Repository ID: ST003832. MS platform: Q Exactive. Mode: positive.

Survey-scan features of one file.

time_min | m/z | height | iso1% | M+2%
7.64 | 162.112 | 7.6e6 | 7 | -
7.64 | 89.034 | 5.9e6 | 2 | -
7.64 | 221.113 | 2.7e6 | 8 | -
7.67 | 230.027 | 2.6e6 | 7 | -
7.69 | 225.072 | 3.3e6 | 6 | 1
7.69 | 190.035 | 2.2e6 | 7 | -
7.72 | 118.086 | 3.8e6 | - | -
7.72 | 146.118 | 1.9e6 | 8 | -
7.77 | 261.083 | 7.5e5 | 8 | -
7.84 | 155.045 | 4.7e6 | 7 | 1
7.84 | 195.038 | 1.5e6 | 7 | -
7.84 | 288.119 | 1.5e6 | 11 | -
7.84 | 292.113 | 1.1e6 | 11 | -
7.87 | 173.056 | 2.3e6 | 6 | -
7.87 | 124.100 | 9.3e5 | - | -
7.89 | 274.103 | 7.1e5 | 10 | -
7.92 | 207.061 | 1.3e6 | 7 | -
8.02 | 250.105 | 1.4e6 | 12 | -
8.04 | 166.053 | 1.5e7 | 5 | 5
8.04 | 149.027 | 8.2e5 | 7 | 8
8.07 | 172.067 | 2.0e7 | 0 | 5
8.07 | 154.044 | 1.5e6 | - | -
8.07 | 171.064 | 9.1e5 | - | -
8.17 | 246.072 | 6.7e5 | - | -
8.19 | 145.100 | 6.6e5 | - | -
8.22 | 203.066 | 1.7e7 | 8 | 1
8.22 | 354.102 | 3.4e6 | 13 | 3
8.22 | 118.086 | 2.9e6 | - | -
8.22 | 296.097 | 5.7e5 | - | -
8.26 | 344.090 | 8.8e5 | 23 | -
8.29 | 204.087 | 3.6e6 | 9 | -
8.29 | 144.029 | 7.4e5 | - | -
8.29 | 186.076 | 6.3e5 | - | -
8.31 | 247.057 | 1.6e7 | 7 | 2
8.31 | 269.039 | 1.3e6 | 7 | -
8.31 | 173.021 | 9.1e5 | - | -
8.31 | 391.080 | 6.2e5 | - | -
8.34 | 261.071 | 8.7e6 | 9 | -
8.34 | 298.093 | 8.2e6 | 9 | 2
8.34 | 314.053 | 1.4e6 | 9 | -
8.36 | 171.113 | 2.3e6 | - | -
8.36 | 297.097 | 1.9e6 | - | -
8.36 | 104.071 | 1.8e6 | - | -
8.36 | 257.076 | 9.6e5 | 14 | -
8.36 | 201.051 | 6.8e5 | - | -
8.41 | 219.097 | 3.3e6 | 9 | -
8.41 | 303.049 | 1.9e6 | 10 | -
8.44 | 293.097 | 1.6e6 | 12 | -
8.44 | 252.144 | 7.1e5 | - | -
8.46 | 233.076 | 6.9e5 | - | -
8.46 | 250.092 | 6.1e5 | - | -
8.48 | 192.050 | 1.6e7 | 7 | 1
8.48 | 232.042 | 6.8e6 | 6 | -
8.48 | 214.032 | 2.2e6 | 7 | -
8.48 | 214.091 | 1.6e6 | - | -
8.48 | 156.029 | 1.2e6 | - | -
8.48 | 195.061 | 7.6e5 | - | -
8.48 | 166.071 | 7.6e5 | - | -
8.48 | 234.077 | 6.7e5 | 12 | -
8.51 | 125.076 | 4.7e6 | - | -
8.53 | 291.051 | 1.1e6 | 9 | -
8.53 | 308.078 | 9.9e5 | 11 | -
8.56 | 247.092 | 5.9e7 | 10 | 1
8.56 | 212.095 | 4.0e7 | 8 | 1
8.56 | 174.040 | 1.9e7 | 7 | 1
8.56 | 209.077 | 4.6e6 | 7 | 8
8.56 | 210.061 | 4.3e6 | - | -
8.56 | 713.065 | 3.7e6 | 6 | 76
8.56 | 711.068 | 2.9e6 | 6 | -
8.56 | 191.066 | 2.8e6 | 6 | -
8.56 | 208.045 | 2.1e6 | - | -
8.56 | 74.060 | 2.0e6 | - | -
8.56 | 717.059 | 1.5e6 | - | -
8.56 | 709.071 | 1.4e6 | 8 | -
8.56 | 146.045 | 1.4e6 | - | -
8.56 | 338.049 | 1.3e6 | - | -
8.56 | 148.060 | 1.2e6 | 8 | -
8.56 | 340.046 | 1.2e6 | - | -
8.56 | 446.053 | 9.2e5 | - | -
8.56 | 147.029 | 7.8e5 | - | -
8.56 | 229.082 | 7.7e5 | - | -
8.56 | 336.052 | 7.6e5 | - | -
8.56 | 280.102 | 7.1e5 | - | -
8.56 | 719.056 | 6.7e5 | - | -
8.56 | 444.056 | 6.1e5 | - | -
8.56 | 239.139 | 6.0e5 | - | -
8.58 | 120.065 | 2.9e7 | 4 | -
8.58 | 104.107 | 2.0e7 | 5 | -
8.58 | 125.076 | 1.6e7 | - | -
8.58 | 102.055 | 4.6e6 | 5 | -
8.58 | 107.065 | 1.7e6 | - | -
8.58 | 78.067 | 1.5e6 | - | -
8.58 | 124.073 | 6.7e5 | - | -
8.58 | 265.066 | 6.7e5 | - | -
8.58 | 248.040 | 6.4e5 | - | -
8.61 | 165.088 | 2.1e7 | - | -
8.61 | 156.077 | 1.3e7 | 7 | -
8.61 | 132.076 | 2.9e6 | - | -
8.61 | 118.079 | 1.3e6 | - | -
8.61 | 311.108 | 7.6e5 | 15 | -
8.61 | 88.112 | 6.2e5 | - | -
8.63 | 164.085 | 8.2e5 | - | -
8.63 | 410.073 | 7.3e5 | 18 | -
8.66 | 132.066 | 8.1e7 | 6 | 1
8.66 | 265.111 | 7.5e5 | - | -
8.68 | 185.056 | 1.4e6 | - | -
8.68 | 204.069 | 8.7e5 | - | -
8.68 | 322.124 | 7.3e5 | 15 | -
8.68 | 225.048 | 5.9e5 | - | -
8.70 | 132.076 | 4.8e6 | 5 | 11
8.70 | 86.060 | 1.6e6 | - | -
8.70 | 310.113 | 8.8e5 | 9 | -
8.73 | 94.062 | 1.5e6 | - | -
8.73 | 130.063 | 6.5e5 | - | -
8.75 | 90.055 | 1.8e6 | 4 | -
8.75 | 125.000 | 6.8e5 | - | -
8.78 | 258.110 | 1.5e8 | 9 | 1
8.78 | 280.091 | 8.4e5 | - | -
8.78 | 184.073 | 6.9e5 | - | -
8.80 | 94.062 | 2.8e6 | - | -
8.80 | 118.086 | 2.6e6 | - | -
8.80 | 251.123 | 1.6e6 | 7 | -
8.80 | 129.066 | 1.1e6 | 6 | 6
8.80 | 130.063 | 1.0e6 | 6 | -
8.83 | 441.162 | 2.1e7 | 21 | 3
8.88 | 120.066 | 2.3e6 | - | -
8.88 | 154.056 | 1.1e6 | - | -
8.90 | 380.111 | 1.0e6 | 15 | 7
8.90 | 232.042 | 9.0e5 | 7 | -
8.93 | 666.131 | 1.1e6 | 23 | -
8.93 | 84.044 | 7.3e5 | - | -
8.95 | 147.076 | 1.4e6 | - | -
8.98 | 118.086 | 1.8e6 | - | -
9.00 | 146.092 | 1.5e6 | 7 | -
9.02 | 130.043 | 7.7e5 | - | -
9.10 | 84.044 | 1.0e7 | - | -
9.10 | 170.055 | 1.8e6 | 8 | -
9.10 | 148.067 | 1.2e6 | - | -
9.12 | 130.088 | 7.6e5 | - | -
9.15 | 348.070 | 2.8e6 | 11 | 25
9.15 | 130.010 | 1.1e6 | - | -
9.15 | 148.025 | 1.1e6 | - | -
9.20 | 148.073 | 3.6e8 | 0 | 1
9.20 | 130.050 | 3.2e8 | 5 | 1
9.20 | 131.047 | 7.2e7 | 6 | -
9.20 | 149.077 | 2.2e7 | 2 | 1
9.20 | 84.044 | 1.5e7 | 5 | -
9.20 | 171.076 | 1.4e7 | 8 | -
9.20 | 147.077 | 9.1e6 | 9 | 15
9.20 | 102.068 | 5.0e6 | 5 | -
9.20 | 664.115 | 4.1e6 | 30 | 9
9.20 | 132.065 | 2.9e6 | - | -
9.20 | 126.022 | 1.0e6 | - | -
9.20 | 508.123 | 6.2e5 | - | -
9.22 | 410.073 | 8.2e5 | - | -
9.24 | 148.119 | 7.3e5 | - | -
9.24 | 130.088 | 7.1e5 | - | -
9.27 | 133.061 | 5.7e7 | 6 | -
9.27 | 87.055 | 3.6e6 | - | -
9.27 | 148.069 | 1.7e6 | - | -
9.27 | 131.118 | 1.7e6 | - | -
9.27 | 130.046 | 1.7e6 | - | -
9.27 | 170.058 | 6.8e5 | - | -
9.29 | 493.110 | 1.3e6 | 18 | -
9.29 | 74.023 | 7.6e5 | - | -
9.32 | 141.018 | 3.0e6 | - | -
9.34 | 133.061 | 6.9e7 | 5 | 1
9.34 | 233.076 | 7.0e6 | 9 | -
9.34 | 104.070 | 2.4e6 | 5 | -
9.34 | 134.058 | 1.3e6 | - | -
9.34 | 90.055 | 1.1e6 | - | -
9.34 | 394.078 | 8.5e5 | - | -
9.37 | 116.034 | 2.5e6 | 6 | -
9.37 | 194.066 | 2.0e6 | 7 | -
9.37 | 377.087 | 1.2e6 | - | -
9.37 | 74.023 | 6.3e5 | - | -
9.37 | 373.037 | 6.3e5 | - | -
9.39 | 87.055 | 4.6e6 | 3 | -
9.39 | 192.050 | 2.3e6 | - | -
9.39 | 144.982 | 1.3e6 | - | -
9.39 | 368.081 | 1.2e6 | - | -
9.39 | 95.013 | 1.2e6 | - | -
9.39 | 352.116 | 9.9e5 | 15 | -
9.39 | 237.006 | 9.5e5 | - | -
9.39 | 166.071 | 8.7e5 | - | -
9.39 | 293.097 | 6.2e5 | 14 | -
9.41 | 423.110 | 5.9e6 | 15 | 5
9.41 | 378.083 | 5.0e6 | 13 | 4
9.41 | 132.066 | 1.6e6 | - | -
9.44 | 177.039 | 1.6e7 | 7 | 1
9.44 | 361.056 | 1.1e7 | 11 | -
9.44 | 141.018 | 3.3e6 | 6 | -
9.44 | 360.060 | 2.6e6 | - | -
9.44 | 191.066 | 2.4e6 | 7 | -
9.44 | 129.018 | 2.1e6 | - | -
9.44 | 382.042 | 2.0e6 | - | -
9.44 | 174.040 | 1.6e6 | - | -
9.44 | 276.998 | 1.1e6 | - | -
9.44 | 255.016 | 9.4e5 | - | -
9.46 | 383.038 | 7.9e6 | 14 | -
